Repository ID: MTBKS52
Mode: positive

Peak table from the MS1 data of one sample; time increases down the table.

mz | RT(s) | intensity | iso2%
182.188 | 1024 | 2.9e1 | -
484.479 | 1024 | 2.1e1 | -
827.409 | 1024 | 1.2e1 | -
524.516 | 1025 | 5.7e1 | -
443.318 | 1025 | 5.2e1 | -
656.596 | 1025 | 5.0e1 | -
677.661 | 1025 | 4.6e1 | -
570.587 | 1025 | 3.4e1 | -
521.471 | 1025 | 2.7e1 | -
736.743 | 1025 | 2.7e1 | -
506.467 | 1025 | 2.6e1 | -
391.282 | 1025 | 2.4e1 | -
566.885 | 1025 | 2.1e1 | -
524.508 | 1025 | 5.1e1 | -
603.551 | 1025 | 4.6e1 | -
643.571 | 1025 | 3.9e1 | -
859.587 | 1025 | 2.7e1 | -
567.555 | 1026 | 5.6e1 | -
614.544 | 1026 | 5.6e1 | -
706.711 | 1026 | 4.6e1 | -
600.532 | 1026 | 4.5e1 | -
560.506 | 1026 | 4.3e1 | -
705.697 | 1026 | 4.3e1 | -
561.506 | 1026 | 3.5e1 | -
558.487 | 1026 | 3.0e1 | -
860.608 | 1026 | 3.0e1 | -
598.529 | 1026 | 3.0e1 | -
683.618 | 1026 | 2.1e1 | -
1027.537 | 1026 | 1.8e1 | -
790.783 | 1026 | 1.1e1 | -
629.567 | 1026 | 4.8e1 | -
585.502 | 1026 | 3.3e1 | -
1103.747 | 1026 | 3.2e1 | -
758.717 | 1026 | 2.8e1 | -
555.560 | 1026 | 2.7e1 | -
484.471 | 1026 | 2.3e1 | -
530.834 | 1026 | 2.1e1 | -
509.482 | 1026 | 1.9e1 | -
559.363 | 1026 | 1.7e1 | -
747.512 | 1027 | 5.6e1 | -
670.605 | 1027 | 4.0e1 | -
546.497 | 1027 | 3.8e1 | -
736.537 | 1027 | 3.4e1 | -
680.481 | 1027 | 3.0e1 | -
559.494 | 1027 | 2.7e1 | -
703.557 | 1027 | 1.8e1 | -
527.540 | 1027 | 1.8e1 | -
359.228 | 1027 | 1.7e1 | -
680.678 | 1027 | 5.8e1 | -
581.580 | 1027 | 5.2e1 | -
536.509 | 1027 | 5.2e1 | -
682.638 | 1027 | 4.7e1 | -
627.558 | 1027 | 3.8e1 | -
556.569 | 1027 | 3.3e1 | -
735.695 | 1027 | 3.2e1 | -
742.697 | 1027 | 2.9e1 | -
496.475 | 1027 | 2.8e1 | -
725.658 | 1027 | 2.1e1 | -
542.565 | 1027 | 2.0e1 | -
186.145 | 1027 | 2.0e1 | -
492.459 | 1027 | 1.6e1 | -
485.346 | 1027 | 1.3e1 | -
112.084 | 1027 | 1.3e1 | -
574.513 | 1028 | 5.6e1 | -
586.518 | 1028 | 4.9e1 | -
663.644 | 1028 | 4.6e1 | -
575.517 | 1028 | 3.9e1 | -
510.490 | 1028 | 3.8e1 | -
685.198 | 1028 | 3.0e1 | -
482.460 | 1028 | 2.6e1 | -
628.571 | 1028 | 5.8e1 | -
548.509 | 1028 | 5.8e1 | -
534.495 | 1028 | 4.8e1 | -
684.192 | 1028 | 4.1e1 | -
687.655 | 1028 | 3.9e1 | -
146.980 | 1028 | 3.5e1 | -
182.192 | 1028 | 3.1e1 | -
558.499 | 1028 | 2.3e1 | -
583.481 | 1028 | 2.0e1 | -
515.361 | 1028 | 1.7e1 | -
414.264 | 1028 | 1.6e1 | -
700.216 | 1028 | 1.5e1 | -
647.622 | 1029 | 5.4e1 | -
589.537 | 1029 | 5.3e1 | -
600.543 | 1029 | 4.6e1 | -
716.692 | 1029 | 4.1e1 | -
487.353 | 1029 | 4.1e1 | -
654.588 | 1029 | 3.9e1 | -
572.502 | 1029 | 3.6e1 | -
525.510 | 1029 | 2.8e1 | -
733.703 | 1029 | 2.7e1 | -
698.210 | 1029 | 2.5e1 | -
528.540 | 1029 | 2.0e1 | -
500.506 | 1029 | 1.7e1 | -
516.443 | 1029 | 1.6e1 | -
495.457 | 1029 | 1.6e1 | -
103.959 | 1029 | 1.4e1 | -
526.407 | 1029 | 1.3e1 | -
631.587 | 1029 | 5.7e1 | -
651.659 | 1029 | 4.1e1 | -
693.682 | 1029 | 3.6e1 | -
681.704 | 1029 | 2.8e1 | -
511.500 | 1029 | 2.3e1 | -
393.292 | 1029 | 2.2e1 | -
689.168 | 1029 | 2.2e1 | -
557.479 | 1029 | 2.0e1 | -
713.675 | 1029 | 1.9e1 | -
326.872 | 1029 | 1.6e1 | -
486.498 | 1029 | 1.5e1 | -
603.562 | 1030 | 5.7e1 | -
553.543 | 1030 | 4.8e1 | -
714.670 | 1030 | 4.2e1 | -
565.541 | 1030 | 4.1e1 | -
669.603 | 1030 | 3.2e1 | -
701.652 | 1030 | 2.7e1 | -
545.467 | 1030 | 2.5e1 | -
619.420 | 1030 | 2.5e1 | -
503.420 | 1030 | 2.0e1 | -
718.702 | 1030 | 5.3e1 | -
565.532 | 1030 | 4.8e1 | -
673.634 | 1030 | 3.8e1 | -
681.598 | 1030 | 3.0e1 | -
541.540 | 1030 | 2.7e1 | -
756.719 | 1030 | 2.4e1 | -
761.715 | 1030 | 2.3e1 | -
635.617 | 1031 | 5.9e1 | -
129.987 | 1031 | 5.2e1 | -
560.512 | 1031 | 4.7e1 | -
659.609 | 1031 | 4.6e1 | -
657.588 | 1031 | 4.5e1 | -
696.625 | 1031 | 4.4e1 | -
597.602 | 1031 | 4.1e1 | -
539.527 | 1031 | 3.6e1 | -
689.650 | 1031 | 3.6e1 | -
217.103 | 1031 | 2.4e1 | -
326.877 | 1031 | 1.8e1 | -
365.891 | 1031 | 1.7e1 | -
773.808 | 1031 | 1.6e1 | -
771.700 | 1031 | 1.3e1 | -
273.165 | 1032 | 5.8e1 | -
617.567 | 1032 | 5.8e1 | -
579.559 | 1032 | 5.3e1 | -
614.553 | 1032 | 4.6e1 | -
498.893 | 1032 | 3.0e1 | -
870.753 | 1032 | 1.9e1 | -
430.906 | 1032 | 5.5e1 | -
144.984 | 1032 | 5.3e1 | -
522.494 | 1032 | 5.1e1 | -
671.614 | 1032 | 4.7e1 | -
583.590 | 1032 | 3.7e1 | -
561.500 | 1032 | 3.6e1 | -
530.464 | 1032 | 2.2e1 | -
725.675 | 1032 | 1.8e1 | -
716.677 | 1033 | 4.6e1 | -
729.677 | 1033 | 3.4e1 | -
627.547 | 1033 | 3.1e1 | -
605.894 | 1033 | 2.5e1 | -
839.616 | 1033 | 2.2e1 | -
527.527 | 1033 | 1.9e1 | -
766.731 | 1033 | 1.9e1 | -
504.443 | 1033 | 1.9e1 | -
468.450 | 1033 | 1.4e1 | -
642.582 | 1033 | 6.1e1 | -
362.920 | 1033 | 5.4e1 | -
704.690 | 1033 | 5.1e1 | -
570.582 | 1033 | 3.8e1 | -
182.188 | 1033 | 3.4e1 | -
571.477 | 1033 | 3.3e1 | -
537.911 | 1033 | 2.4e1 | -
576.908 | 1033 | 1.7e1 | -
684.640 | 1034 | 4.3e1 | -
146.982 | 1034 | 3.4e1 | -
494.470 | 1034 | 3.3e1 | -
102.125 | 1034 | 3.2e1 | -
751.509 | 1034 | 3.1e1 | -
685.630 | 1034 | 3.0e1 | -
509.478 | 1034 | 2.6e1 | -
575.526 | 1034 | 4.4e1 | -
730.698 | 1034 | 3.7e1 | -
304.967 | 1034 | 3.3e1 | -
559.493 | 1034 | 3.2e1 | -
555.566 | 1034 | 2.7e1 | -
558.479 | 1034 | 2.6e1 | -
500.503 | 1034 | 2.1e1 | -
543.454 | 1034 | 2.0e1 | -
492.458 | 1034 | 2.0e1 | -
633.609 | 1035 | 5.9e1 | -
654.613 | 1035 | 5.7e1 | -
577.541 | 1035 | 5.6e1 | -
677.666 | 1035 | 4.0e1 | -
521.480 | 1035 | 3.0e1 | -
401.929 | 1035 | 2.4e1 | -
684.191 | 1035 | 2.3e1 | -
614.544 | 1035 | 4.7e1 | -
560.504 | 1035 | 4.6e1 | -
537.512 | 1035 | 4.1e1 | -
612.532 | 1035 | 3.9e1 | -
573.501 | 1035 | 3.7e1 | -
712.654 | 1035 | 3.0e1 | -
709.671 | 1035 | 2.8e1 | -
519.456 | 1035 | 2.5e1 | -
960.569 | 1035 | 2.2e1 | -
470.461 | 1035 | 1.9e1 | -
124.085 | 1035 | 1.2e1 | -
777.730 | 1035 | 1.2e1 | -
720.696 | 1036 | 5.1e1 | -
526.521 | 1036 | 5.0e1 | -
673.642 | 1036 | 4.9e1 | -
469.915 | 1036 | 4.7e1 | -
671.600 | 1036 | 4.2e1 | -
355.276 | 1036 | 3.7e1 | -
575.410 | 1036 | 3.7e1 | -
539.520 | 1036 | 3.6e1 | -
530.833 | 1036 | 2.1e1 | -
186.148 | 1036 | 2.0e1 | -
519.467 | 1036 | 2.0e1 | -
737.687 | 1036 | 1.9e1 | -
627.648 | 1036 | 1.3e1 | -
136.024 | 1036 | 1.2e1 | -
686.642 | 1036 | 5.9e1 | -
603.544 | 1036 | 5.3e1 | -
399.307 | 1036 | 5.2e1 | -
645.600 | 1036 | 5.2e1 | -
651.644 | 1036 | 5.1e1 | -
656.602 | 1036 | 4.9e1 | -
587.518 | 1036 | 4.1e1 | -
611.614 | 1036 | 4.1e1 | -
530.849 | 1036 | 2.2e1 | -
484.487 | 1036 | 2.1e1 | -
673.864 | 1036 | 1.7e1 | -
259.152 | 1036 | 1.2e1 | -
670.611 | 1037 | 5.6e1 | -
718.687 | 1037 | 5.5e1 | -
641.576 | 1037 | 4.7e1 | -
523.492 | 1037 | 3.4e1 | -
715.680 | 1037 | 2.3e1 | -
427.287 | 1037 | 2.1e1 | -
774.766 | 1037 | 2.0e1 | -
464.381 | 1037 | 2.0e1 | -
503.423 | 1037 | 1.6e1 | -
532.362 | 1037 | 1.3e1 | -
655.581 | 1037 | 4.8e1 | -
510.485 | 1037 | 4.4e1 | -
653.672 | 1037 | 3.8e1 | -
598.618 | 1037 | 3.6e1 | -
585.502 | 1037 | 3.4e1 | -
496.474 | 1037 | 3.0e1 | -
758.726 | 1037 | 3.0e1 | -
634.872 | 1037 | 2.2e1 | -
103.953 | 1037 | 1.7e1 | -
775.527 | 1038 | 3.2e1 | -
391.278 | 1038 | 1.9e1 | -
112.087 | 1038 | 1.5e1 | -
170.096 | 1038 | 1.2e1 | -
710.668 | 1038 | 4.7e1 | -
669.602 | 1038 | 4.4e1 | -
679.672 | 1038 | 4.2e1 | -
601.529 | 1038 | 4.1e1 | -
229.138 | 1038 | 3.8e1 | -
555.555 | 1038 | 2.6e1 | -
575.515 | 1039 | 4.2e1 | -
520.476 | 1039 | 3.7e1 | -
573.504 | 1039 | 3.7e1 | -
637.392 | 1039 | 1.2e1 | -
443.325 | 1039 | 4.2e1 | -
561.509 | 1039 | 4.2e1 | -
712.670 | 1039 | 4.1e1 | -
442.300 | 1039 | 4.1e1 | -
215.125 | 1039 | 3.2e1 | -
671.625 | 1039 | 3.0e1 | -
146.978 | 1039 | 2.8e1 | -
542.562 | 1039 | 2.6e1 | -
575.399 | 1039 | 2.5e1 | -
517.438 | 1039 | 2.3e1 | -
571.491 | 1039 | 2.3e1 | -
486.500 | 1039 | 1.8e1 | -
549.507 | 1040 | 3.9e1 | -
498.889 | 1040 | 3.5e1 | -
570.590 | 1040 | 3.5e1 | -
541.545 | 1040 | 2.6e1 | -
1022.648 | 1040 | 2.3e1 | -
555.440 | 1040 | 1.7e1 | -
534.489 | 1040 | 5.2e1 | -
102.089 | 1040 | 2.5e1 | -
326.873 | 1040 | 2.2e1 | -
770.712 | 1040 | 2.1e1 | -
605.885 | 1040 | 2.1e1 | -
719.730 | 1040 | 2.0e1 | -
743.709 | 1040 | 1.9e1 | -
841.787 | 1040 | 1.6e1 | -
675.505 | 1040 | 1.6e1 | -
129.987 | 1041 | 5.2e1 | -
700.654 | 1041 | 4.9e1 | -
338.339 | 1041 | 4.8e1 | -
665.661 | 1041 | 3.8e1 | -
304.975 | 1041 | 3.5e1 | -
599.518 | 1041 | 3.4e1 | -
508.472 | 1041 | 3.0e1 | -
583.479 | 1041 | 2.8e1 | -
511.497 | 1041 | 2.7e1 | -
530.825 | 1041 | 1.8e1 | -
712.892 | 1041 | 1.6e1 | -
391.286 | 1041 | 1.5e1 | -
259.154 | 1041 | 1.4e1 | -
971.743 | 1041 | 1.2e1 | -
726.671 | 1041 | 4.0e1 | -
615.550 | 1041 | 4.0e1 | -
823.527 | 1041 | 3.9e1 | -
518.462 | 1041 | 2.5e1 | -
197.977 | 1041 | 2.3e1 | -
762.736 | 1041 | 2.2e1 | -
519.455 | 1041 | 2.0e1 | -
501.858 | 1041 | 1.6e1 | -
595.592 | 1042 | 6.0e1 | -
560.513 | 1042 | 4.8e1 | -
716.684 | 1042 | 4.0e1 | -
469.920 | 1042 | 3.9e1 | -
671.611 | 1042 | 3.7e1 | -
433.327 | 1042 | 2.2e1 | -
745.753 | 1042 | 1.5e1 | -
730.677 | 1042 | 4.9e1 | -
643.577 | 1042 | 4.7e1 | -
455.310 | 1042 | 4.3e1 | -
545.476 | 1042 | 3.4e1 | -
687.533 | 1042 | 2.9e1 | -
684.627 | 1043 | 4.8e1 | -
583.589 | 1043 | 4.5e1 | -
546.489 | 1043 | 4.4e1 | -
714.659 | 1043 | 4.3e1 | -
703.664 | 1043 | 3.7e1 | -
539.522 | 1043 | 3.4e1 | -
532.482 | 1043 | 3.4e1 | -
229.135 | 1043 | 3.3e1 | -
611.521 | 1043 | 2.9e1 | -
521.487 | 1043 | 2.4e1 | -
486.492 | 1043 | 1.9e1 | -
530.835 | 1043 | 1.7e1 | -
654.600 | 1043 | 4.7e1 | -
707.696 | 1043 | 4.3e1 | -
586.521 | 1043 | 4.2e1 | -
512.506 | 1043 | 4.1e1 | -
1021.644 | 1043 | 3.6e1 | -
182.191 | 1043 | 2.5e1 | -
571.475 | 1043 | 2.2e1 | -
661.621 | 1044 | 5.8e1 | -
637.641 | 1044 | 5.2e1 | -
651.637 | 1044 | 5.1e1 | -
699.652 | 1044 | 2.7e1 | -
731.712 | 1044 | 2.6e1 | -
581.575 | 1044 | 6.0e1 | -
553.543 | 1044 | 4.7e1 | -
565.537 | 1044 | 4.7e1 | -
586.529 | 1044 | 4.6e1 | -
686.653 | 1044 | 4.4e1 | -
520.480 | 1044 | 3.8e1 | -
561.501 | 1044 | 3.2e1 | -
494.463 | 1044 | 3.2e1 | -
528.541 | 1044 | 3.0e1 | -
634.879 | 1044 | 2.9e1 | -
761.748 | 1044 | 2.1e1 | -
456.310 | 1044 | 1.3e1 | -
643.588 | 1045 | 4.7e1 | -
546.494 | 1045 | 4.4e1 | -
673.630 | 1045 | 4.3e1 | -
712.661 | 1045 | 3.9e1 | -
496.480 | 1045 | 3.6e1 | -
598.624 | 1045 | 3.4e1 | -
569.567 | 1045 | 3.3e1 | -
667.688 | 1045 | 3.1e1 | -
229.142 | 1045 | 2.9e1 | -
186.146 | 1045 | 1.9e1 | -
526.528 | 1045 | 4.9e1 | -
535.497 | 1045 | 3.6e1 | -
525.512 | 1045 | 3.1e1 | -
769.679 | 1045 | 1.8e1 | -
492.449 | 1045 | 1.7e1 | -
124.087 | 1045 | 1.4e1 | -
754.408 | 1046 | 5.5e1 | -
556.573 | 1046 | 3.2e1 | -
770.830 | 1046 | 1.5e1 | -
833.458 | 1046 | 5.4e1 | -
670.619 | 1046 | 5.3e1 | -
584.595 | 1046 | 4.8e1 | -
575.522 | 1046 | 4.5e1 | -
601.527 | 1046 | 4.4e1 | -
1001.471 | 1046 | 4.2e1 | -
1221.728 | 1046 | 2.9e1 | -
805.463 | 1046 | 2.9e1 | -
1023.646 | 1046 | 2.7e1 | -
933.492 | 1046 | 2.6e1 | -
859.602 | 1046 | 1.8e1 | -
635.623 | 1047 | 6.1e1 | -
615.533 | 1047 | 6.0e1 | -
510.499 | 1047 | 4.1e1 | -
772.741 | 1047 | 2.5e1 | -
589.536 | 1047 | 5.8e1 | -
686.641 | 1047 | 5.7e1 | -
708.687 | 1047 | 5.5e1 | -
640.576 | 1047 | 4.3e1 | -
625.646 | 1047 | 4.1e1 | -
